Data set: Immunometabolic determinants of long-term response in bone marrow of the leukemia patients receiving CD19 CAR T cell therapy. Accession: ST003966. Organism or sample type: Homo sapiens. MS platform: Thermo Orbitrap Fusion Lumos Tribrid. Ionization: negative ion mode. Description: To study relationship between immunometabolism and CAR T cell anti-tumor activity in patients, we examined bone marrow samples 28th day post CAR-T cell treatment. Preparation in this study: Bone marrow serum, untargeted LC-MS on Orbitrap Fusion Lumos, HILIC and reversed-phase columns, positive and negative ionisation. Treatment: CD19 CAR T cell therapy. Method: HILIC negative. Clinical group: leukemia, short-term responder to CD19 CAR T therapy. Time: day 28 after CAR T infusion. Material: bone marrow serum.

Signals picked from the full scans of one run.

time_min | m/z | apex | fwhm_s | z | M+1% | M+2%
1.56 | 273.1457 | 1.6e5 | 8 | - | - | -
1.56 | 237.9697 | 1.3e5 | 11 | - | - | -
1.56 | 245.0671 | 1.2e5 | 8 | - | - | -
1.56 | 214.1448 | 8.4e4 | 6 | - | - | -
1.56 | 319.1913 | 8.0e4 | 5 | - | - | -
1.56 | 113.0244 | 7.8e4 | 7 | - | - | -
1.56 | 475.3056 | 7.6e4 | 5 | - | - | -
1.56 | 350.1398 | 7.3e4 | 2 | - | - | -
1.57 | 378.0843 | 9.3e5 | 5 | 1 | 18 | -
1.57 | 180.1031 | 1.4e5 | 3 | - | - | -
1.57 | 282.9790 | 1.2e5 | 7 | - | - | -
1.57 | 136.0404 | 1.2e5 | 6 | - | - | -
1.57 | 581.2416 | 8.6e4 | 4 | - | - | -
1.57 | 327.2541 | 8.1e4 | 3 | - | - | -
1.57 | 269.0819 | 7.9e4 | 6 | - | - | -
1.57 | 133.0506 | 7.7e4 | 3 | - | - | -
1.57 | 205.0506 | 7.2e4 | 3 | - | - | -
1.57 | 169.0177 | 6.7e4 | 4 | - | - | -
1.57 | 507.3298 | 6.6e4 | 13 | - | - | -
1.58 | 167.0350 | 6.9e5 | 5 | - | - | -
1.58 | 352.0576 | 4.5e5 | 3 | - | - | -
1.58 | 447.3120 | 2.1e5 | 3 | - | - | -
1.58 | 229.0579 | 1.8e5 | 3 | - | - | -
1.58 | 232.9754 | 9.2e4 | 20 | - | - | -
1.58 | 239.0753 | 8.4e4 | 12 | - | - | -
1.58 | 248.9603 | 8.1e4 | 15 | - | - | -
1.58 | 355.2492 | 7.5e4 | 13 | - | - | -
1.59 | 217.0288 | 1.0e6 | 2 | - | - | -
1.59 | 216.0778 | 4.0e5 | 9 | - | - | -
1.59 | 271.1915 | 2.3e5 | 8 | - | - | -
1.59 | 207.0663 | 1.7e5 | 5 | - | - | -
1.59 | 236.9989 | 8.4e4 | 6 | - | - | -
1.59 | 213.1132 | 8.0e4 | 13 | - | - | -
1.60 | 195.0663 | 9.3e5 | 5 | 1 | 10 | -
1.60 | 151.0401 | 8.9e5 | 6 | 1 | 9 | -
1.60 | 238.0775 | 8.6e5 | 12 | 2 | 27 | -
1.60 | 107.0502 | 8.4e5 | 5 | 1 | 8 | -
1.60 | 283.1915 | 4.5e5 | 10 | 1 | 20 | -
1.60 | 228.1605 | 3.7e5 | 5 | - | - | -
1.60 | 295.1915 | 2.8e5 | 17 | - | - | -
1.60 | 341.9662 | 2.7e5 | 40 | - | - | -
1.60 | 171.0775 | 1.6e5 | 12 | - | - | -
1.60 | 321.2076 | 1.3e5 | 16 | - | - | -
1.60 | 311.1855 | 7.1e4 | 16 | - | - | -
1.60 | 233.0126 | 6.7e4 | 5 | - | - | -
1.61 | 157.0871 | 1.1e6 | 5 | 1 | 9 | -
1.61 | 135.0451 | 8.7e5 | 6 | 1 | 11 | -
1.61 | 307.1916 | 2.7e5 | 12 | - | - | -
1.61 | 191.0198 | 2.4e5 | 59 | - | - | -
1.61 | 222.9919 | 1.3e5 | 8 | - | - | -
1.62 | 204.9812 | 1.0e6 | 6 | - | - | -
1.62 | 487.2737 | 7.4e5 | 3 | 1 | 28 | -
1.62 | 521.3488 | 5.6e5 | 4 | 1 | 38 | -
1.62 | 473.2886 | 5.2e5 | 4 | 1 | 31 | -
1.62 | 427.2624 | 2.3e5 | 3 | - | - | -
1.62 | 511.3099 | 1.7e5 | 3 | - | - | -
1.62 | 543.3310 | 1.7e5 | 4 | - | - | -
1.62 | 267.0908 | 1.5e5 | 24 | - | - | -
1.62 | 296.0854 | 1.2e5 | 15 | - | - | -
1.62 | 307.1302 | 1.1e5 | 8 | - | - | -
1.62 | 343.0857 | 1.1e5 | 13 | - | - | -
1.62 | 509.3448 | 8.4e4 | 21 | - | - | -
1.62 | 177.0405 | 8.0e4 | 11 | - | - | -
1.62 | 178.2987 | 7.7e4 | 4 | - | - | -
1.62 | 417.3382 | 7.1e4 | 4 | - | - | -
1.62 | 519.3695 | 7.0e4 | 9 | - | - | -
1.62 | 155.0714 | 5.2e5 | 5 | - | - | -
1.62 | 112.0153 | 3.2e5 | 29 | - | - | -
1.62 | 225.0597 | 2.4e5 | 9 | - | - | -
1.62 | 439.1474 | 9.3e4 | 7 | - | - | -
1.62 | 506.3574 | 9.3e4 | 7 | - | - | -
1.62 | 343.2642 | 7.5e4 | 3 | - | - | -
1.63 | 387.1849 | 1.9e5 | 37 | - | - | -
1.63 | 225.0698 | 1.5e5 | 17 | - | - | -
1.63 | 195.0448 | 1.3e5 | 27 | - | - | -
1.63 | 648.3894 | 1.2e5 | 12 | - | - | -
1.63 | 314.1036 | 7.3e4 | 3 | - | - | -
1.63 | 759.5665 | 7.1e4 | 9 | - | - | -
1.64 | 437.1503 | 2.3e5 | 8 | - | - | -
1.64 | 391.2260 | 1.1e5 | 3 | - | - | -
1.64 | 423.2394 | 1.0e5 | 5 | - | - | -
1.64 | 265.0304 | 7.5e4 | 8 | - | - | -
1.64 | 261.1343 | 6.9e4 | 10 | - | - | -
1.65 | 192.0667 | 3.9e5 | 6 | - | - | -
1.65 | 173.0203 | 1.6e5 | 4 | - | - | -
1.65 | 253.1348 | 1.3e5 | 16 | - | - | -
1.65 | 271.9630 | 1.2e5 | 39 | - | - | -
1.65 | 183.0775 | 7.3e4 | 5 | - | - | -
1.65 | 157.0983 | 6.6e4 | 3 | - | - | -
1.66 | 148.0768 | 1.2e5 | 6 | - | - | -
1.66 | 128.0354 | 7.7e4 | 17 | - | - | -
1.67 | 172.0880 | 4.8e5 | 10 | - | - | -
1.67 | 221.0820 | 2.2e5 | 6 | - | - | -
1.67 | 186.0772 | 1.7e5 | 8 | - | - | -
1.67 | 115.0764 | 1.1e5 | 16 | - | - | -
1.67 | 761.5823 | 8.5e4 | 23 | - | - | -
1.67 | 145.0143 | 8.3e4 | 8 | - | - | -
1.67 | 265.9469 | 8.1e4 | 14 | - | - | -
1.68 | 130.0660 | 9.9e5 | 6 | - | - | -
1.68 | 256.0591 | 1.3e5 | 6 | - | - | -
1.68 | 194.9886 | 1.0e5 | 31 | - | - | -
1.68 | 297.1341 | 9.0e4 | 3 | - | - | -
1.69 | 174.0560 | 1.1e6 | 7 | 1 | 11 | -
1.70 | 159.1027 | 1.1e6 | 14 | - | - | -
1.70 | 263.0231 | 6.8e5 | 11 | 1 | 13 | -
1.70 | 201.0339 | 6.6e5 | 4 | 1 | 16 | -
1.70 | 603.3510 | 9.5e4 | 13 | - | - | -
1.70 | 445.1907 | 8.2e4 | 22 | - | - | -
1.70 | 234.9759 | 6.7e4 | 11 | - | - | -
1.71 | 129.0524 | 2.4e5 | 14 | - | - | -
1.71 | 238.0434 | 1.5e5 | 4 | - | - | -
1.71 | 530.3023 | 1.3e5 | 16 | - | - | -
1.71 | 528.3102 | 7.5e4 | 8 | - | - | -
1.72 | 155.0018 | 1.0e6 | 67 | - | - | -
1.72 | 233.0238 | 2.2e5 | 5 | - | - | -
1.73 | 168.9812 | 1.1e5 | 16 | - | - | -
1.74 | 194.9058 | 2.7e5 | 2 | - | - | -
1.74 | 132.9234 | 1.3e5 | 52 | - | - | -
1.75 | 239.0854 | 8.9e4 | 13 | - | - | -
1.75 | 96.9601 | 7.2e4 | 16 | - | - | -
1.75 | 167.1078 | 6.9e4 | 13 | - | - | -
1.76 | 539.0313 | 1.8e5 | 7 | 1 | 33 | -
1.76 | 281.1759 | 1.7e5 | 23 | - | - | -
1.76 | 392.0537 | 1.2e5 | 9 | - | - | -
1.76 | 348.0240 | 1.1e5 | 8 | - | - | -
1.76 | 91.0553 | 9.3e4 | 14 | - | - | -
1.76 | 279.1596 | 7.4e4 | 17 | - | - | -
1.77 | 346.0272 | 2.8e5 | 9 | - | - | -
1.77 | 440.1137 | 2.7e5 | 8 | - | - | -
1.77 | 507.2240 | 2.6e5 | 14 | 1 | 31 | -
1.77 | 150.0560 | 7.7e4 | 16 | - | - | -
1.77 | 319.1916 | 7.0e4 | 18 | - | - | -
1.78 | 185.1183 | 1.2e6 | 20 | 1 | 10 | -
1.78 | 257.1759 | 6.8e5 | 11 | 1 | 15 | -
1.78 | 155.0615 | 4.3e5 | 23 | - | - | -
1.78 | 427.9865 | 4.2e5 | 8 | 1 | 24 | -
1.78 | 424.0437 | 4.0e5 | 9 | 1 | 17 | -
1.78 | 462.0959 | 1.4e5 | 8 | - | - | -
1.78 | 271.0936 | 1.3e5 | 8 | - | - | -
1.78 | 201.0881 | 1.1e5 | 9 | - | - | -
1.78 | 77.5139 | 8.0e4 | 6 | - | - | -
1.78 | 127.0514 | 6.8e4 | 10 | - | - | -
1.78 | 621.1092 | 6.8e4 | 3 | - | - | -
1.79 | 134.0610 | 1.9e5 | 9 | - | - | -
1.79 | 313.0496 | 1.9e5 | 8 | - | - | -
1.79 | 214.1448 | 1.2e5 | 8 | - | - | -
1.79 | 169.0407 | 8.3e4 | 29 | - | - | -
1.79 | 343.2128 | 7.6e4 | 12 | - | - | -
1.79 | 332.0324 | 7.4e4 | 5 | - | - | -
1.79 | 125.0356 | 4.2e5 | 9 | - | - | -
1.79 | 102.0098 | 1.8e5 | 10 | - | - | -
1.79 | 83.0251 | 1.7e5 | 17 | - | - | -
1.79 | 93.0094 | 1.5e5 | 6 | - | - | -
1.79 | 379.2502 | 7.4e4 | 21 | - | - | -
1.81 | 212.1292 | 2.4e5 | 6 | - | - | -
1.81 | 469.9972 | 6.8e4 | 6 | - | - | -
1.81 | 174.9340 | 1.8e5 | 78 | - | - | -
1.81 | 341.9961 | 1.3e5 | 7 | - | - | -
1.81 | 287.0297 | 8.6e4 | 6 | - | - | -
1.82 | 325.0820 | 1.7e5 | 7 | - | - | -
1.82 | 394.0563 | 1.2e5 | 7 | - | - | -
1.82 | 174.0336 | 7.5e4 | 6 | - | - | -
1.82 | 325.2021 | 7.3e4 | 37 | - | - | -
1.83 | 241.0870 | 9.4e4 | 8 | - | - | -
1.84 | 331.0607 | 8.8e5 | 7 | 1 | 12 | -
1.84 | 163.0401 | 2.1e5 | 26 | - | - | -
1.84 | 367.0372 | 1.3e5 | 6 | - | - | -
1.84 | 461.1242 | 9.2e4 | 8 | - | - | -
1.84 | 142.9441 | 7.9e4 | 34 | - | - | -
1.84 | 141.9363 | 7.1e4 | 28 | - | - | -
1.85 | 113.0156 | 5.9e5 | 6 | - | - | -
1.85 | 158.9467 | 1.3e5 | 46 | - | - | -
1.85 | 317.0993 | 1.2e5 | 9 | - | - | -
1.85 | 256.9673 | 8.6e4 | 4 | - | - | -
1.85 | 95.9523 | 7.7e4 | 12 | - | - | -
1.85 | 293.0547 | 6.8e4 | 9 | - | - | -
1.86 | 269.1758 | 3.4e5 | 21 | 1 | 18 | -
1.86 | 268.9973 | 3.2e5 | 12 | - | - | -
1.86 | 161.9136 | 9.5e4 | 27 | - | - | -
1.87 | 216.8537 | 1.5e5 | 26 | - | - | -
1.87 | 193.0506 | 1.2e5 | 13 | - | - | -
1.87 | 264.9958 | 9.4e4 | 11 | - | - | -
1.88 | 211.0724 | 9.7e5 | 9 | 1 | 11 | -
1.88 | 160.9373 | 3.1e5 | 23 | - | - | -
1.88 | 229.0507 | 7.7e4 | 5 | - | - | -
1.88 | 400.2495 | 6.6e4 | 10 | - | - | -
1.90 | 279.0986 | 2.1e5 | 50 | - | - | -
1.91 | 186.0965 | 8.8e4 | 13 | - | - | -
1.92 | 281.1145 | 1.5e5 | 9 | - | - | -
1.92 | 160.1060 | 9.2e4 | 9 | - | - | -
1.92 | 287.2228 | 7.7e4 | 19 | - | - | -
1.93 | 164.0353 | 1.8e5 | 37 | - | - | -
1.93 | 387.1412 | 8.5e4 | 10 | - | - | -
1.95 | 165.0557 | 4.7e5 | 11 | 1 | 12 | -
1.95 | 245.1143 | 4.4e5 | 12 | 1 | 13 | -
1.95 | 285.8879 | 1.0e5 | 36 | - | - | -
1.96 | 131.0624 | 1.2e5 | 15 | - | - | -
1.96 | 287.0033 | 1.1e5 | 201 | - | - | -
1.96 | 185.9625 | 8.1e4 | 38 | - | - | -
1.96 | 316.1191 | 6.8e4 | 6 | - | - | -
1.97 | 299.0167 | 1.9e5 | 21 | - | - | -
1.97 | 257.0779 | 1.9e5 | 12 | - | - | -
1.97 | 329.1526 | 6.9e4 | 23 | - | - | -
1.98 | 187.0144 | 1.3e5 | 24 | - | - | -
1.98 | 224.9876 | 1.1e5 | 14 | - | - | -
1.98 | 129.0678 | 1.1e5 | 13 | - | - | -
1.98 | 367.0492 | 9.8e4 | 10 | - | - | -
1.98 | 220.0810 | 6.7e4 | 22 | - | - | -
1.99 | 147.0299 | 1.3e5 | 26 | - | - | -
2.00 | 259.1914 | 1.2e5 | 12 | - | - | -
2.00 | 184.1060 | 9.4e4 | 32 | - | - | -
2.00 | 218.9968 | 8.8e4 | 13 | - | - | -
2.00 | 148.9732 | 7.2e4 | 19 | - | - | -
2.01 | 298.0150 | 1.2e6 | 22 | - | - | -
2.01 | 219.0775 | 4.8e5 | 51 | - | - | -
2.01 | 389.0914 | 3.4e5 | 14 | 1 | 22 | -
2.01 | 289.1057 | 1.9e5 | 22 | - | - | -
2.01 | 132.0454 | 1.1e5 | 48 | - | - | -
2.01 | 219.1238 | 9.4e4 | 12 | - | - | -
2.02 | 194.9058 | 2.6e5 | 2 | - | - | -
2.02 | 228.9808 | 1.8e5 | 47 | - | - | -
2.02 | 179.1442 | 1.5e5 | 11 | - | - | -
2.02 | 625.3927 | 1.4e5 | 15 | - | - | -
2.02 | 159.0564 | 7.0e4 | 37 | - | - | -
2.03 | 268.9735 | 1.0e5 | 30 | - | - | -
2.04 | 101.0608 | 5.8e5 | 17 | - | - | -
2.04 | 650.4050 | 1.3e5 | 18 | 1 | 42 | -
2.04 | 297.0745 | 9.8e4 | 10 | - | - | -
2.05 | 171.0564 | 3.4e5 | 41 | - | - | -
2.05 | 261.1344 | 8.1e4 | 16 | - | - | -
2.05 | 422.2554 | 7.1e4 | 16 | - | - | -
2.06 | 211.0589 | 8.1e5 | 38 | - | - | -
2.06 | 85.0659 | 1.7e5 | 20 | - | - | -
2.06 | 652.4206 | 1.6e5 | 22 | - | - | -
2.07 | 111.0200 | 7.2e5 | 9 | 1 | 6 | -
2.07 | 419.1691 | 1.6e5 | 10 | - | - | -
2.07 | 265.0305 | 7.6e4 | 16 | - | - | -
2.07 | 407.1692 | 7.4e4 | 37 | - | - | -
2.08 | 172.0404 | 4.3e5 | 57 | - | - | -
2.08 | 624.3893 | 4.1e5 | 20 | - | - | -
2.08 | 143.0314 | 9.7e4 | 20 | - | - | -
2.08 | 445.2218 | 7.0e4 | 12 | - | - | -
2.09 | 307.1036 | 3.4e5 | 12 | - | - | -
2.09 | 129.0645 | 1.8e5 | 14 | - | - | -
2.10 | 212.0622 | 8.6e4 | 37 | - | - | -
2.11 | 199.1088 | 1.9e5 | 11 | - | - | -
2.11 | 248.9603 | 8.2e4 | 15 | - | - | -
2.11 | 114.9898 | 7.6e4 | 42 | - | - | -
2.12 | 187.0212 | 2.4e5 | 22 | - | - | -
2.12 | 267.0851 | 2.3e5 | 15 | - | - | -
2.12 | 437.1502 | 1.5e5 | 13 | - | - | -
2.12 | 202.9576 | 7.6e4 | 25 | - | - | -
2.13 | 139.0513 | 7.8e4 | 9 | - | - | -
2.14 | 103.9567 | 6.9e4 | 19 | - | - | -
2.18 | 420.1581 | 8.6e5 | 16 | - | - | -
2.18 | 610.3737 | 1.0e5 | 8 | - | - | -
2.18 | 356.1716 | 6.8e4 | 19 | - | - | -
2.19 | 360.1367 | 8.5e5 | 16 | - | - | -
2.19 | 275.1075 | 2.0e5 | 17 | - | - | -
2.19 | 123.9020 | 1.5e5 | 16 | - | - | -
2.19 | 265.9469 | 7.5e4 | 21 | - | - | -
2.20 | 277.0597 | 9.5e4 | 10 | - | - | -
2.21 | 263.9498 | 2.1e5 | 21 | - | - | -
2.21 | 147.9465 | 1.3e5 | 22 | - | - | -
2.22 | 146.9084 | 9.0e4 | 13 | - | - | -
2.23 | 136.8917 | 5.7e5 | 8 | - | - | -
2.23 | 187.1088 | 4.4e5 | 11 | - | - | -
2.23 | 169.0982 | 1.1e5 | 11 | - | - | -
2.23 | 178.2960 | 9.6e4 | 7 | - | - | -
2.23 | 132.9002 | 8.9e4 | 6 | - | - | -
2.24 | 241.0831 | 4.3e5 | 10 | - | - | -
2.24 | 316.1469 | 4.0e5 | 15 | - | - | -
2.24 | 305.1256 | 3.2e5 | 13 | - | - | -
2.24 | 283.9994 | 2.3e5 | 10 | - | - | -
2.24 | 293.0879 | 2.2e5 | 7 | - | - | -
2.24 | 421.1613 | 1.9e5 | 18 | - | - | -
2.24 | 197.0432 | 1.9e5 | 10 | - | - | -
2.24 | 478.2943 | 1.3e5 | 20 | - | - | -
2.24 | 301.1042 | 1.2e5 | 10 | - | - | -
2.24 | 198.1136 | 8.8e4 | 15 | - | - | -
2.25 | 285.9999 | 1.1e6 | 239 | - | - | -
2.25 | 215.0141 | 2.8e5 | 9 | - | - | -
2.25 | 407.2806 | 2.2e5 | 10 | 1 | 35 | -
2.26 | 263.1500 | 3.9e5 | 11 | - | - | -
2.26 | 227.9732 | 2.6e5 | 52 | - | - | -
2.26 | 116.0099 | 2.0e5 | 97 | - | - | -
2.26 | 135.8947 | 1.9e5 | 7 | - | - | -
2.26 | 212.9108 | 1.8e5 | 7 | - | - | -
2.26 | 100.9259 | 1.1e5 | 56 | - | - | -
2.26 | 149.9447 | 9.7e4 | 11 | - | - | -
2.26 | 256.9670 | 7.9e4 | 4 | - | - | -
2.27 | 114.9492 | 2.8e5 | 70 | - | - | -
2.27 | 602.3475 | 2.5e5 | 22 | 1 | 33 | -
2.27 | 581.3662 | 2.3e5 | 25 | - | - | -
2.27 | 506.3255 | 2.2e5 | 36 | - | - | -
2.27 | 317.1502 | 8.9e4 | 11 | - | - | -
2.28 | 555.3502 | 7.4e5 | 24 | - | - | -
2.28 | 119.9760 | 7.2e5 | 39 | - | - | -
2.28 | 156.9446 | 6.8e5 | 70 | - | - | -
2.28 | 201.9575 | 5.9e5 | 175 | - | - | -
2.28 | 263.9399 | 4.6e5 | 17 | - | - | -
2.28 | 583.3819 | 3.6e5 | 24 | 1 | 22 | -
2.28 | 288.0089 | 2.6e5 | 208 | - | - | -
2.28 | 288.0128 | 2.0e5 | 211 | - | - | -
2.28 | 315.1461 | 1.9e5 | 16 | - | - | -
2.28 | 285.9789 | 1.3e5 | 9 | - | - | -
2.28 | 214.9653 | 1.3e5 | 9 | - | - | -
2.28 | 178.8152 | 1.1e5 | 9 | - | - | -
2.28 | 331.1916 | 1.1e5 | 9 | - | - | -
2.28 | 297.1698 | 1.0e5 | 15 | - | - | -
2.28 | 474.9646 | 1.0e5 | 50 | - | - | -
2.28 | 273.1344 | 8.0e4 | 19 | - | - | -
2.28 | 568.3628 | 7.4e4 | 12 | - | - | -
2.28 | 203.1288 | 7.2e4 | 21 | - | - | -
2.29 | 143.0713 | 4.9e5 | 11 | - | - | -
2.29 | 120.9965 | 3.0e5 | 12 | - | - | -
2.29 | 146.0247 | 2.5e5 | 60 | - | - | -
2.29 | 504.3101 | 2.2e5 | 33 | - | - | -
2.29 | 365.2676 | 1.8e5 | 19 | - | - | -
2.29 | 341.1959 | 1.6e5 | 12 | - | - | -
2.29 | 222.1136 | 1.3e5 | 12 | - | - | -
2.29 | 298.1197 | 1.1e5 | 16 | - | - | -
2.29 | 325.2020 | 1.1e5 | 17 | - | - | -
2.29 | 157.0367 | 1.0e5 | 18 | - | - | -
2.29 | 527.3958 | 9.7e4 | 13 | - | - | -
2.29 | 471.2240 | 8.5e4 | 2 | - | - | -
2.29 | 234.9216 | 8.4e4 | 13 | - | - | -
2.29 | 375.1793 | 8.3e4 | 12 | - | - | -
2.29 | 281.9595 | 7.4e4 | 9 | - | - | -
2.29 | 393.1013 | 7.0e4 | 5 | - | - | -
2.29 | 355.1584 | 1.5e5 | 8 | - | - | -
2.29 | 327.2179 | 1.1e5 | 16 | - | - | -
2.29 | 136.9912 | 1.1e5 | 28 | - | - | -
2.29 | 243.1238 | 9.4e4 | 16 | - | - | -
2.29 | 253.1081 | 9.2e4 | 12 | - | - | -
2.29 | 271.1915 | 7.9e4 | 17 | - | - | -
2.29 | 279.9615 | 7.8e4 | 9 | - | - | -
2.29 | 137.0356 | 7.2e4 | 24 | - | - | -
2.29 | 138.9707 | 6.8e4 | 32 | - | - | -
2.30 | 582.3784 | 1.1e6 | 26 | - | - | -
2.30 | 99.9258 | 9.5e5 | 66 | - | - | -
2.30 | 114.9341 | 9.3e5 | 50 | - | - | -
2.30 | 172.0880 | 8.4e5 | 23 | 1 | 13 | -
2.30 | 578.3473 | 8.4e5 | 23 | 1 | 28 | -
2.30 | 232.9247 | 8.3e5 | 12 | - | - | -
2.30 | 580.3626 | 7.7e5 | 24 | - | - | -
2.30 | 283.0799 | 7.5e5 | 27 | - | - | -
2.30 | 196.9943 | 6.9e5 | 14 | - | - | -
2.30 | 217.0423 | 5.6e5 | 16 | 1 | 17 | -
2.30 | 220.1469 | 5.5e5 | 17 | - | - | -
2.30 | 405.2650 | 5.4e5 | 8 | 1 | 23 | -
2.30 | 228.1605 | 5.4e5 | 15 | - | - | -
2.30 | 145.0870 | 4.9e5 | 13 | - | - | -
2.30 | 243.1602 | 4.9e5 | 27 | 1 | 16 | -
2.30 | 256.9610 | 4.5e5 | 8 | - | - | -
2.30 | 160.9374 | 4.1e5 | 45 | - | - | -
2.30 | 162.0197 | 3.9e5 | 16 | - | - | -
2.30 | 235.1214 | 3.4e5 | 34 | - | - | -
2.30 | 253.1446 | 3.3e5 | 16 | - | - | -
2.30 | 401.0881 | 3.2e5 | 6 | 1 | 25 | -
2.30 | 508.3412 | 3.2e5 | 37 | 1 | 34 | -
2.30 | 246.0749 | 3.1e5 | 11 | - | - | -
2.30 | 265.0749 | 2.8e5 | 21 | - | - | -
2.30 | 271.2279 | 2.7e5 | 16 | - | - | -
2.30 | 111.0452 | 2.3e5 | 7 | - | - | -
2.30 | 265.1081 | 2.3e5 | 15 | - | - | -
2.30 | 158.9496 | 2.3e5 | 7 | - | - | -
2.30 | 79.9573 | 2.2e5 | 24 | - | - | -
2.30 | 199.0976 | 2.0e5 | 15 | - | - | -
2.30 | 121.0444 | 2.0e5 | 19 | - | - | -
2.30 | 215.0019 | 1.9e5 | 19 | - | - | -
2.30 | 72.9931 | 1.8e5 | 23 | - | - | -
2.30 | 187.0976 | 1.8e5 | 17 | - | - | -
2.30 | 556.3529 | 1.6e5 | 20 | - | - | -
2.30 | 166.0146 | 1.6e5 | 60 | - | - | -
2.30 | 157.0507 | 1.6e5 | 19 | - | - | -
2.30 | 199.0071 | 1.5e5 | 20 | - | - | -
2.30 | 152.0353 | 1.5e5 | 10 | - | - | -
2.30 | 249.1860 | 1.5e5 | 14 | - | - | -
2.30 | 213.1132 | 1.5e5 | 13 | - | - | -
2.30 | 277.1443 | 1.4e5 | 17 | - | - | -
2.30 | 95.9523 | 1.4e5 | 13 | - | - | -
2.30 | 313.2386 | 1.4e5 | 18 | - | - | -
2.30 | 94.9950 | 1.3e5 | 60 | - | - | -
2.30 | 285.2072 | 1.3e5 | 12 | - | - | -
2.30 | 173.9575 | 1.3e5 | 15 | - | - | -
2.30 | 292.8915 | 1.3e5 | 12 | - | - | -
2.30 | 187.1340 | 1.3e5 | 11 | - | - | -
2.30 | 192.1156 | 1.3e5 | 11 | - | - | -
2.30 | 383.1898 | 1.2e5 | 11 | - | - | -
2.30 | 233.9243 | 1.2e5 | 15 | - | - | -
2.30 | 111.0088 | 1.2e5 | 19 | - | - | -
2.30 | 232.0593 | 1.2e5 | 30 | - | - | -
2.30 | 195.1390 | 1.1e5 | 16 | - | - | -
2.30 | 174.9547 | 1.1e5 | 13 | - | - | -
2.30 | 143.0350 | 1.1e5 | 15 | - | - | -
2.30 | 187.0513 | 1.1e5 | 15 | - | - | -
2.30 | 241.1082 | 1.0e5 | 17 | - | - | -
2.30 | 113.0608 | 9.9e4 | 35 | - | - | -
2.30 | 245.1031 | 9.6e4 | 17 | - | - | -
